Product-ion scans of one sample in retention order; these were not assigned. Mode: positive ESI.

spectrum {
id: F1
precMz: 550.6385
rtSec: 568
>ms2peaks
77.046, 148
101.067, 258
107.098, 176
155.132, 203
215.986, 219
262.708, 70
279.176, 324
283.023, 258
298.348, 1000
301.903, 176
369.679, 51
371.103, 86
377.236, 152
405.249, 94
435.008, 301
548.330, 246
548.439, 102
548.624, 223
}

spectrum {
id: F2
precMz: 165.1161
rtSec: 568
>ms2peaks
124.256, 52
165.115, 1000
}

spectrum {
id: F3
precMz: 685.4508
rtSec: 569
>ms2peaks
190.903, 569
191.903, 556
200.873, 569
217.089, 312
219.064, 375
238.806, 344
251.045, 381
273.250, 319
317.221, 494
319.226, 1000
325.264, 406
347.192, 387
360.994, 481
369.016, 369
369.358, 663
370.360, 988
381.180, 369
536.457, 475
539.409, 481
555.342, 438
647.610, 419
683.449, 413
}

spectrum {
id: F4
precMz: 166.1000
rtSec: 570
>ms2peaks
124.085, 1000
126.058, 741
126.093, 471
}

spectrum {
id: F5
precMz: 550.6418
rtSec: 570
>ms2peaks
142.947, 383
203.175, 466
215.997, 472
297.347, 321
298.354, 1000
300.153, 524
309.144, 440
324.842, 472
370.348, 280
371.099, 435
382.903, 114
385.179, 254
419.192, 254
469.838, 254
483.001, 342
534.545, 254
548.437, 228
}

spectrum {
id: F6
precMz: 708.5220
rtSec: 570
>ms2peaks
223.941, 170
251.045, 133
284.809, 124
327.081, 397
333.244, 115
341.203, 224
383.154, 178
384.157, 133
439.205, 553
440.204, 133
441.210, 155
495.269, 656
496.269, 304
551.322, 1000
557.187, 117
581.021, 137
607.391, 645
608.394, 308
663.455, 731
664.466, 379
667.578, 115
708.514, 948
}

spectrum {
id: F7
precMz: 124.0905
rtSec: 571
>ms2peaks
123.091, 115
123.971, 28
124.089, 1000
}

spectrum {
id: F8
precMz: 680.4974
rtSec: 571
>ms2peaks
252.894, 56
315.247, 55
327.080, 173
328.081, 98
363.176, 72
369.347, 99
383.142, 134
383.342, 53
439.201, 417
440.209, 142
495.260, 610
496.264, 311
497.288, 59
551.329, 552
552.333, 169
565.559, 58
607.385, 308
608.386, 103
609.393, 59
663.456, 1000
664.445, 574
665.455, 129
}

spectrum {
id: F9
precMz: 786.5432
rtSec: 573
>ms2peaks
123.007, 66
124.088, 1000
125.086, 335
126.100, 60
127.077, 40
155.933, 44
233.101, 36
283.171, 41
295.151, 35
327.101, 48
368.346, 39
370.357, 38
383.145, 47
439.194, 62
495.272, 99
551.316, 39
560.507, 62
607.389, 49
617.392, 39
663.460, 126
664.316, 51
783.556, 40
}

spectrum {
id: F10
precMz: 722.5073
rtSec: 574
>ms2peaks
251.051, 67
327.073, 102
328.079, 62
383.143, 220
384.150, 62
439.202, 408
440.197, 76
495.268, 449
496.267, 124
542.514, 39
551.328, 262
552.346, 103
553.329, 66
607.389, 408
608.382, 136
609.397, 51
663.458, 1000
664.457, 412
665.469, 110
685.440, 975
719.555, 48
722.504, 79
}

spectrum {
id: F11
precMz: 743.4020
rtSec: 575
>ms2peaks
83.064, 296
84.080, 111
168.041, 74
259.243, 142
369.353, 148
375.222, 78
394.891, 68
427.202, 90
498.374, 104
538.977, 111
544.516, 76
551.341, 68
664.448, 73
683.567, 86
685.442, 1000
686.434, 251
687.441, 125
726.476, 72
739.522, 80
740.683, 97
741.540, 167
743.401, 992
}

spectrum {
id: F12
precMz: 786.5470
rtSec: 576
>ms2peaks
122.103, 42
123.096, 26
124.088, 1000
125.083, 283
126.064, 37
127.087, 34
210.921, 25
219.059, 22
280.157, 21
328.083, 23
414.301, 26
439.221, 29
495.262, 28
569.392, 22
619.187, 28
663.467, 63
664.456, 110
769.151, 23
781.160, 23
783.572, 34
784.551, 61
786.547, 24
}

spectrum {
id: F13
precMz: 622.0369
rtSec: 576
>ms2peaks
101.075, 629
117.092, 788
237.982, 365
245.941, 447
247.935, 388
249.046, 565
265.951, 512
285.948, 553
289.016, 418
311.946, 370
358.381, 412
398.956, 382
455.977, 529
457.997, 418
475.982, 529
478.002, 541
495.979, 400
539.998, 600
540.036, 641
558.024, 1000
563.448, 400
619.577, 441
}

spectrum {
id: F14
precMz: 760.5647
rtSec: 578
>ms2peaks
95.068, 46
97.079, 93
101.072, 1000
187.153, 33
260.251, 29
301.219, 34
303.125, 41
369.350, 33
372.355, 44
389.182, 40
391.214, 116
392.243, 33
439.194, 31
445.107, 31
604.450, 34
683.604, 36
701.517, 40
703.570, 34
757.556, 61
757.599, 34
757.673, 37
758.545, 64
}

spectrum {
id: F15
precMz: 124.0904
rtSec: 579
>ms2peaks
123.089, 117
123.718, 36
124.067, 50
124.090, 1000
}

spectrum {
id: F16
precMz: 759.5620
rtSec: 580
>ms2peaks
94.072, 523
184.068, 385
193.076, 431
227.029, 627
281.097, 483
287.136, 356
303.108, 379
326.976, 488
334.200, 391
352.216, 362
369.376, 620
391.211, 908
445.308, 443
470.653, 408
482.002, 460
503.108, 356
634.483, 391
671.464, 1000
697.518, 448
699.540, 362
756.503, 420
757.550, 506
}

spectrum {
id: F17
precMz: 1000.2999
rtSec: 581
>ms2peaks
223.058, 247
266.994, 325
281.049, 215
285.013, 355
297.076, 157
299.057, 407
300.066, 198
341.016, 226
355.068, 1000
356.066, 343
357.067, 234
359.022, 298
361.031, 174
371.096, 666
372.096, 221
373.097, 378
429.090, 466
445.118, 513
446.117, 188
447.115, 260
519.135, 164
998.290, 289
}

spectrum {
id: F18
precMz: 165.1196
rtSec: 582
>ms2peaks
83.061, 650
117.098, 960
124.084, 810
146.099, 620
148.085, 1000
}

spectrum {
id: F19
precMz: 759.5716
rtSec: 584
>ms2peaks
101.074, 510
121.027, 370
204.113, 410
217.957, 405
240.245, 500
243.219, 370
245.866, 375
293.060, 445
317.178, 425
321.130, 375
335.217, 360
345.295, 480
388.179, 395
389.206, 905
391.218, 500
467.386, 405
639.502, 485
641.503, 450
642.213, 360
691.537, 575
738.626, 410
757.538, 1000
}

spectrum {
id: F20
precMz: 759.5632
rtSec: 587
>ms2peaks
150.068, 72
155.106, 69
211.132, 93
287.166, 130
303.127, 138
369.365, 110
389.192, 163
391.198, 207
391.281, 73
392.203, 164
449.837, 83
518.408, 70
548.903, 93
552.861, 77
671.469, 135
702.566, 101
703.538, 86
713.543, 98
756.537, 108
757.486, 79
757.535, 138
759.552, 1000
}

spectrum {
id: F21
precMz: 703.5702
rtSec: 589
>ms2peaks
184.073, 827
205.160, 168
205.205, 171
216.000, 142
247.126, 194
269.245, 181
279.123, 266
335.233, 163
369.186, 171
386.895, 207
407.240, 140
457.250, 264
519.252, 186
551.488, 165
601.506, 134
633.417, 220
644.599, 171
646.596, 183
658.256, 150
700.538, 142
701.547, 1000
701.685, 134
}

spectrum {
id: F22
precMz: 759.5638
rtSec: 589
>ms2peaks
82.946, 532
98.083, 380
113.075, 614
179.070, 397
205.042, 397
239.099, 473
284.812, 380
291.102, 380
295.888, 462
301.056, 451
303.121, 728
306.134, 467
391.216, 527
442.355, 445
589.891, 571
604.436, 690
669.511, 418
711.573, 386
755.517, 451
756.495, 457
757.546, 1000
757.674, 391
}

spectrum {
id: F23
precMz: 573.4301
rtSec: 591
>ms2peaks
147.115, 100
190.903, 71
197.074, 82
205.080, 434
206.211, 31
330.983, 96
344.760, 71
364.317, 29
368.955, 62
485.396, 60
515.231, 105
515.305, 58
519.256, 56
524.968, 112
525.099, 63
539.416, 88
553.034, 64
571.195, 44
571.273, 67
571.410, 88
571.593, 52
573.428, 1000
}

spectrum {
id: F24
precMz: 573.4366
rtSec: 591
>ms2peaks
172.005, 274
190.902, 257
195.967, 328
196.108, 260
205.079, 1000
206.084, 368
207.104, 247
215.127, 308
217.092, 176
226.208, 139
345.086, 149
375.276, 132
391.247, 162
391.806, 135
400.290, 291
403.212, 176
408.952, 233
414.041, 193
444.327, 149
478.946, 291
517.466, 233
571.284, 260
}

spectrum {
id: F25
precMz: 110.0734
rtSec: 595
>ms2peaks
110.072, 1000
}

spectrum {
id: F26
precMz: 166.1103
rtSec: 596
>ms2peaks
82.950, 682
123.845, 436
124.090, 1000
124.150, 573
125.102, 700
148.091, 627
149.094, 473
}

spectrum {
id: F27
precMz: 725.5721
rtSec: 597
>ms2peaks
146.979, 416
184.072, 708
214.074, 254
231.108, 321
241.156, 483
274.098, 335
371.257, 392
388.881, 359
439.280, 268
504.982, 263
524.480, 469
542.488, 1000
543.479, 321
544.509, 268
549.363, 230
616.861, 225
657.816, 321
666.458, 541
667.487, 249
669.461, 239
677.893, 278
718.465, 258
}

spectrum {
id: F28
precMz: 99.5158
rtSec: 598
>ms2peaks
88.004, 842
97.007, 728
98.002, 1000
}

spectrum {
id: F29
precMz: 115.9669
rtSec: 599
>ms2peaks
97.953, 148
115.965, 1000
}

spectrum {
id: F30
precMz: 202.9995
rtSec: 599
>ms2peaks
105.977, 236
114.962, 352
116.990, 215
133.975, 352
140.997, 112
156.988, 96
161.970, 1000
177.976, 286
178.981, 183
184.985, 236
196.971, 169
}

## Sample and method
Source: Homo sapiens
Instrument: maXis
Preparation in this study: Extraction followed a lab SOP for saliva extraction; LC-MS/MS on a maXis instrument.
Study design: Cultures of human cells and their media were analysed by LC-MS on a maXis instrument.
Material: cell culture
Method: maXis
Dataset: Human cell cultures
Repository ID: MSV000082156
